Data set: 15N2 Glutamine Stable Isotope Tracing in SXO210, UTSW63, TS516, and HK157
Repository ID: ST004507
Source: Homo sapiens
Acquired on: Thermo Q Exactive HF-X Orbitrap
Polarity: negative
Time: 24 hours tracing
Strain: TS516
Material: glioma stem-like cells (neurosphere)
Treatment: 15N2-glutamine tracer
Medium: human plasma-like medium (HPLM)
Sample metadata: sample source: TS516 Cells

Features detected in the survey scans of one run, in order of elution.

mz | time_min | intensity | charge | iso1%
243.996 | 8.64 | 7.8e4 | - | -
213.944 | 8.64 | 5.6e4 | - | -
265.019 | 8.64 | 5.2e4 | - | -
362.951 | 8.64 | 4.8e4 | - | -
492.031 | 8.64 | 4.1e4 | - | -
470.049 | 8.64 | 3.5e4 | - | -
237.989 | 8.66 | 1.6e5 | 1 | 25
295.966 | 8.66 | 1.3e5 | - | -
257.114 | 8.66 | 8.1e4 | - | -
333.971 | 8.66 | 7.0e4 | - | -
385.015 | 8.66 | 6.5e4 | - | -
297.106 | 8.66 | 5.1e4 | - | -
188.060 | 8.66 | 5.0e4 | - | -
260.023 | 8.66 | 4.4e4 | - | -
317.929 | 8.66 | 3.5e4 | - | -
237.055 | 8.68 | 1.8e5 | - | -
341.999 | 8.68 | 1.0e5 | - | -
220.000 | 8.68 | 9.2e4 | - | -
176.010 | 8.68 | 8.6e4 | - | -
382.100 | 8.68 | 7.2e4 | - | -
423.977 | 8.68 | 5.6e4 | - | -
140.008 | 8.68 | 4.9e4 | - | -
408.003 | 8.68 | 4.4e4 | - | -
172.970 | 8.68 | 4.0e4 | - | -
446.030 | 8.68 | 3.7e4 | - | -
173.057 | 8.68 | 3.5e4 | - | -
175.037 | 8.70 | 7.9e5 | - | -
115.999 | 8.70 | 6.3e5 | - | -
360.011 | 8.70 | 1.4e5 | - | -
143.035 | 8.70 | 7.9e4 | - | -
344.958 | 8.70 | 6.1e4 | - | -
259.970 | 8.70 | 5.3e4 | - | -
97.029 | 8.70 | 4.6e4 | - | -
361.007 | 8.72 | 6.6e5 | 1 | 10
221.012 | 8.72 | 2.3e5 | - | -
239.074 | 8.72 | 1.5e5 | - | -
165.058 | 8.72 | 8.8e4 | - | -
320.075 | 8.72 | 7.7e4 | - | -
182.020 | 8.72 | 7.4e4 | - | -
284.029 | 8.72 | 7.1e4 | - | -
165.014 | 8.72 | 5.9e4 | - | -
286.973 | 8.72 | 5.7e4 | - | -
301.046 | 8.72 | 5.1e4 | - | -
119.037 | 8.72 | 4.9e4 | - | -
309.170 | 8.72 | 4.4e4 | - | -
328.984 | 8.72 | 4.4e4 | - | -
176.056 | 8.72 | 4.1e4 | - | -
101.079 | 8.72 | 4.0e4 | - | -
366.109 | 8.74 | 3.8e5 | - | -
242.052 | 8.74 | 1.4e5 | - | -
207.044 | 8.74 | 1.2e5 | - | -
134.046 | 8.74 | 1.2e5 | - | -
134.047 | 8.74 | 1.2e5 | - | -
183.016 | 8.74 | 1.1e5 | - | -
175.024 | 8.74 | 1.0e5 | - | -
159.030 | 8.74 | 9.0e4 | - | -
277.033 | 8.74 | 7.2e4 | - | -
300.049 | 8.74 | 5.3e4 | - | -
165.040 | 8.74 | 5.0e4 | - | -
438.984 | 8.74 | 4.7e4 | - | -
349.022 | 8.74 | 4.5e4 | - | -
274.104 | 8.74 | 4.4e4 | - | -
237.124 | 8.74 | 3.8e4 | - | -
177.040 | 8.74 | 3.8e4 | - | -
135.044 | 8.74 | 3.5e4 | - | -
156.991 | 8.76 | 7.7e5 | - | -
87.009 | 8.76 | 7.4e5 | - | -
173.997 | 8.76 | 4.1e5 | - | -
261.059 | 8.76 | 4.0e5 | - | -
282.033 | 8.76 | 3.6e5 | - | -
125.024 | 8.76 | 3.0e5 | - | -
99.009 | 8.76 | 2.0e5 | - | -
359.119 | 8.76 | 1.9e5 | - | -
128.010 | 8.76 | 1.9e5 | - | -
171.006 | 8.76 | 1.4e5 | - | -
116.928 | 8.76 | 1.3e5 | - | -
205.052 | 8.76 | 1.3e5 | - | -
71.014 | 8.76 | 1.2e5 | - | -
229.011 | 8.76 | 1.1e5 | - | -
271.051 | 8.76 | 9.7e4 | - | -
132.923 | 8.76 | 8.3e4 | - | -
201.038 | 8.76 | 7.1e4 | - | -
411.000 | 8.76 | 6.8e4 | - | -
299.015 | 8.76 | 5.6e4 | - | -
278.929 | 8.76 | 5.3e4 | - | -
385.110 | 8.76 | 4.7e4 | - | -
365.033 | 8.76 | 4.1e4 | - | -
105.019 | 8.76 | 3.9e4 | - | -
297.153 | 8.76 | 3.8e4 | - | -
517.086 | 8.78 | 1.3e5 | - | -
266.088 | 8.78 | 7.7e4 | - | -
227.201 | 8.78 | 7.1e4 | - | -
209.029 | 8.78 | 4.6e4 | - | -
74.033 | 8.78 | 4.5e4 | - | -
197.010 | 8.78 | 4.4e4 | - | -
478.042 | 8.78 | 4.2e4 | - | -
397.044 | 8.78 | 4.1e4 | - | -
78.761 | 8.78 | 3.7e4 | - | -
185.082 | 8.78 | 3.6e4 | - | -
174.036 | 8.80 | 5.7e5 | - | -
115.016 | 8.80 | 1.5e5 | - | -
174.054 | 8.80 | 1.4e5 | - | -
224.857 | 8.80 | 1.3e5 | - | -
179.101 | 8.80 | 1.3e5 | - | -
337.023 | 8.80 | 1.1e5 | - | -
558.064 | 8.80 | 7.6e4 | - | -
113.037 | 8.80 | 7.3e4 | - | -
88.042 | 8.80 | 7.1e4 | - | -
168.031 | 8.80 | 6.9e4 | - | -
437.037 | 8.80 | 6.3e4 | - | -
181.035 | 8.80 | 4.0e4 | - | -
392.989 | 8.80 | 3.5e4 | - | -
278.025 | 8.82 | 2.9e5 | - | -
293.999 | 8.82 | 2.9e5 | - | -
112.040 | 8.82 | 2.8e5 | - | -
156.030 | 8.82 | 2.8e5 | - | -
279.022 | 8.82 | 1.4e5 | - | -
395.026 | 8.82 | 1.1e5 | - | -
224.855 | 8.82 | 1.1e5 | - | -
201.025 | 8.82 | 1.0e5 | - | -
168.948 | 8.82 | 7.7e4 | - | -
316.038 | 8.82 | 6.4e4 | - | -
337.042 | 8.82 | 6.0e4 | - | -
374.997 | 8.82 | 5.7e4 | - | -
269.955 | 8.82 | 4.9e4 | - | -
110.024 | 8.82 | 4.2e4 | - | -
376.002 | 8.82 | 4.0e4 | - | -
176.044 | 8.84 | 6.5e5 | 1 | 7
114.019 | 8.84 | 5.8e5 | - | -
196.022 | 8.84 | 5.1e5 | - | -
89.037 | 8.84 | 3.6e5 | - | -
371.070 | 8.84 | 2.6e5 | - | -
372.067 | 8.84 | 2.0e5 | - | -
197.019 | 8.84 | 1.9e5 | - | -
314.936 | 8.84 | 1.2e5 | - | -
294.996 | 8.84 | 1.2e5 | - | -
512.071 | 8.84 | 6.5e4 | - | -
387.044 | 8.84 | 6.2e4 | - | -
309.973 | 8.84 | 5.1e4 | - | -
253.981 | 8.84 | 4.9e4 | - | -
126.019 | 8.84 | 4.7e4 | - | -
73.018 | 8.84 | 4.4e4 | - | -
300.892 | 8.84 | 4.0e4 | - | -
115.003 | 8.86 | 4.3e5 | - | -
115.016 | 8.86 | 1.9e5 | - | -
211.996 | 8.86 | 1.2e5 | - | -
256.044 | 8.86 | 8.9e4 | - | -
289.961 | 8.86 | 4.7e4 | - | -
157.994 | 8.86 | 4.1e4 | - | -
174.082 | 8.88 | 7.4e5 | 1 | 7
131.035 | 8.88 | 4.1e5 | - | -
167.997 | 8.88 | 3.2e5 | - | -
175.080 | 8.88 | 2.7e5 | - | -
345.010 | 8.88 | 1.6e5 | - | -
261.109 | 8.88 | 1.3e5 | - | -
346.007 | 8.88 | 8.3e4 | - | -
251.032 | 8.88 | 6.9e4 | - | -
88.042 | 8.88 | 5.6e4 | - | -
243.042 | 8.90 | 6.0e5 | 1 | 8
173.999 | 8.90 | 3.3e5 | - | -
360.984 | 8.90 | 1.0e5 | - | -
168.993 | 8.90 | 6.3e4 | - | -
427.013 | 8.90 | 6.3e4 | - | -
283.035 | 8.90 | 6.2e4 | - | -
223.028 | 8.90 | 3.9e4 | - | -
446.049 | 8.91 | 3.0e5 | - | -
259.016 | 8.91 | 1.8e5 | - | -
447.046 | 8.91 | 1.5e5 | - | -
361.981 | 8.91 | 5.2e4 | - | -
467.035 | 8.91 | 4.7e4 | - | -
299.008 | 8.91 | 4.3e4 | - | -
120.035 | 8.91 | 4.1e4 | - | -
116.071 | 8.91 | 3.5e4 | - | -
167.997 | 8.93 | 4.3e5 | - | -
445.053 | 8.93 | 4.2e5 | - | -
382.550 | 8.93 | 7.1e4 | - | -
448.044 | 8.93 | 6.6e4 | - | -
244.039 | 8.93 | 6.5e4 | - | -
401.006 | 8.93 | 6.5e4 | - | -
325.045 | 8.93 | 5.0e4 | - | -
402.003 | 8.93 | 4.9e4 | - | -
80.012 | 8.93 | 4.0e4 | - | -
193.026 | 8.93 | 3.5e4 | - | -
222.057 | 8.95 | 2.9e5 | - | -
374.978 | 8.95 | 2.3e5 | - | -
628.056 | 8.95 | 1.2e5 | - | -
378.974 | 8.95 | 7.0e4 | - | -
134.028 | 8.95 | 5.7e4 | - | -
468.031 | 8.95 | 5.6e4 | - | -
233.078 | 8.95 | 5.6e4 | - | -
216.036 | 8.95 | 5.0e4 | - | -
644.030 | 8.95 | 4.8e4 | - | -
204.064 | 8.95 | 4.2e4 | - | -
606.074 | 8.97 | 6.9e5 | - | -
356.992 | 8.97 | 4.4e5 | 1 | 16
303.031 | 8.97 | 3.1e5 | 2 | 39
203.067 | 8.97 | 2.0e5 | - | -
406.902 | 8.97 | 1.6e5 | - | -
629.053 | 8.97 | 1.6e5 | 1 | 47
159.029 | 8.97 | 1.5e5 | - | -
